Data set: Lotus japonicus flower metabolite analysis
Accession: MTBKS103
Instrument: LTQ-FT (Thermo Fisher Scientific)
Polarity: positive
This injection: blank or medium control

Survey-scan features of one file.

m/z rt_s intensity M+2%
300.201 1282 1.4e4 -
328.233 1284 1.8e4 -
283.175 1284 8.6e3 -
328.229 1284 3.5e3 -
300.198 1284 2.8e3 -
261.130 1285 3.0e3 -
256.176 1287 6.6e3 -
305.157 1287 5.4e3 -
261.130 1291 3.5e3 -
252.216 1294 3.5e3 -
285.210 1297 3.1e3 -
328.233 1304 4.0e3 -
239.148 1307 5.9e3 -
261.130 1307 3.0e3 -
295.267 1309 3.3e3 -
266.232 1315 1.1e4 -
249.205 1316 8.2e3 -
295.267 1318 3.1e3 -
261.131 1322 2.6e3 -
252.216 1324 3.6e3 -
249.205 1331 1.0e4 -
436.342 1333 5.0e3 -
295.267 1333 3.4e3 -
256.175 1335 4.1e3 -
252.216 1338 2.9e3 -
240.180 1343 2.4e3 -
256.175 1345 4.9e3 -
295.267 1347 3.5e3 -
239.148 1357 3.1e3 -
294.263 1371 1.9e4 -
328.233 1373 2.6e3 -
239.148 1379 3.7e3 -
284.206 1383 8.7e3 -
295.267 1384 3.2e3 -
252.216 1387 4.0e3 -
239.148 1391 3.1e3 -
224.185 1392 3.0e3 -
328.233 1397 5.2e3 -
300.201 1398 3.7e3 -
283.175 1398 2.7e3 -
239.148 1404 2.7e3 -
266.232 1406 1.2e4 -
391.284 1409 4.3e3 -
295.267 1414 3.1e3 -
256.175 1414 2.7e3 -
252.216 1416 4.0e3 -
1022.003 1416 2.8e3 -
295.267 1418 2.4e3 -
305.153 1424 2.5e3 -
283.175 1425 2.4e4 -
305.157 1425 1.5e4 -
328.233 1426 6.0e4 -
300.201 1426 4.5e4 -
328.229 1426 1.0e4 -
300.198 1426 9.0e3 -
283.172 1427 5.4e3 -
294.264 1430 8.8e3 -
284.178 1431 2.5e3 -
328.238 1434 2.5e3 -
239.148 1435 2.5e3 -
295.267 1437 2.5e3 -
252.216 1440 3.0e3 -
256.175 1443 2.5e3 -
294.263 1446 1.7e4 -
284.206 1451 7.0e3 -
252.216 1452 3.7e3 -
224.185 1452 2.7e3 -
252.216 1459 3.8e3 -
295.267 1459 3.4e3 -
249.205 1462 1.1e4 -
294.263 1463 1.8e4 -
256.175 1463 2.9e3 -
305.157 1468 2.7e3 -
328.233 1473 1.2e4 -
372.254 1473 4.2e3 -
252.216 1473 3.2e3 -
240.180 1474 2.4e3 -
327.201 1475 1.8e4 -
344.223 1475 8.4e3 -
327.197 1476 3.0e3 -
344.228 1478 4.9e4 -
372.259 1478 3.1e4 -
349.183 1478 5.5e3 -
283.175 1478 5.2e3 -
252.216 1485 3.2e3 -
295.267 1486 3.4e3 -
266.232 1487 1.1e4 -
239.148 1487 2.9e3 -
224.185 1492 2.7e3 -
283.175 1493 4.5e3 -
256.175 1494 2.5e3 -
249.205 1498 1.0e4 -
610.184 1502 2.4e3 -
266.232 1513 1.1e4 -
283.174 1513 3.4e3 -
252.216 1519 4.1e3 -
283.175 1520 3.5e3 -
295.267 1521 3.1e3 -
283.174 1529 3.6e3 -
256.175 1529 3.0e3 -
224.185 1529 2.8e3 -
252.216 1537 3.7e3 -
294.263 1538 1.5e4 -
294.264 1543 1.5e4 -
224.185 1544 2.5e3 -
283.175 1548 2.5e3 -
344.228 1550 8.3e4 -
372.259 1550 5.4e4 -
327.201 1550 2.9e4 -
344.223 1550 1.4e4 -
372.254 1550 7.8e3 -
349.183 1551 1.2e4 -
327.197 1551 5.7e3 -
271.188 1552 3.0e3 -
1221.991 1554 3.3e3 -
344.232 1556 2.9e3 -
284.206 1557 5.7e3 -
300.201 1558 5.5e3 -
239.148 1558 2.7e3 -
284.207 1567 4.5e3 -
295.267 1567 3.1e3 -
295.266 1571 2.4e3 -
224.185 1574 2.4e3 -
295.267 1575 3.6e3 -
283.175 1575 2.4e3 -
284.206 1582 5.6e3 -
283.175 1584 3.1e3 -
252.216 1586 4.3e3 -
283.175 1590 2.7e3 -
295.267 1593 3.1e3 -
252.216 1596 3.2e3 -
283.175 1603 3.1e3 -
610.184 1605 2.5e3 -
252.216 1606 3.8e3 -
256.175 1608 2.5e3 -
388.248 1609 6.4e3 -
328.233 1612 6.4e3 -
327.201 1612 4.6e3 -
416.278 1612 2.6e3 -
388.254 1613 5.5e4 -
371.227 1613 1.2e4 -
249.205 1613 1.1e4 -
393.209 1613 3.4e3 -
295.267 1613 3.3e3 -
224.185 1613 2.5e3 -
416.285 1614 1.9e4 -
284.206 1617 4.3e3 -
283.175 1619 3.6e3 -
266.232 1620 1.2e4 -
249.205 1620 1.0e4 -
284.206 1629 5.0e3 -
294.263 1630 1.8e4 -
283.174 1635 3.2e3 -
252.216 1636 3.9e3 -
284.206 1639 5.7e3 -
295.267 1642 3.1e3 -
328.233 1644 5.5e3 -
294.263 1650 1.9e4 -
327.201 1650 3.9e3 -
252.216 1651 3.9e3 -
283.175 1656 2.9e3 -
416.278 1657 4.1e3 -
393.209 1658 5.6e3 -
416.285 1659 2.8e4 -
388.254 1660 7.7e4 -
371.227 1660 1.9e4 -
388.248 1660 1.1e4 -
224.185 1660 2.5e3 -
327.201 1661 3.4e3 -
371.222 1661 2.6e3 -
284.206 1662 5.4e3 -
328.233 1662 5.4e3 -
252.216 1664 3.2e3 -
252.216 1667 3.3e3 -
295.266 1668 4.0e3 -
249.204 1668 2.7e3 -
224.185 1669 3.2e3 -
327.201 1672 3.0e3 -
300.201 1676 4.5e3 -
295.267 1676 3.0e3 -
283.174 1678 2.4e3 -
224.185 1680 2.7e3 -
372.259 1685 3.8e3 -
284.206 1686 5.8e3 -
252.216 1689 4.3e3 -
295.267 1689 3.6e3 -
610.184 1690 2.6e3 -
266.232 1693 1.2e4 -
371.227 1694 3.1e3 -
344.228 1697 6.6e3 -
295.267 1697 3.2e3 -
300.201 1698 4.8e3 -
284.206 1701 5.2e3 -
283.174 1701 2.5e3 -
327.201 1703 2.4e3 -
1321.983 1704 2.4e3 -
327.201 1709 3.0e3 -
239.148 1713 2.4e3 -
284.206 1717 5.0e3 -
252.216 1718 4.0e3 -
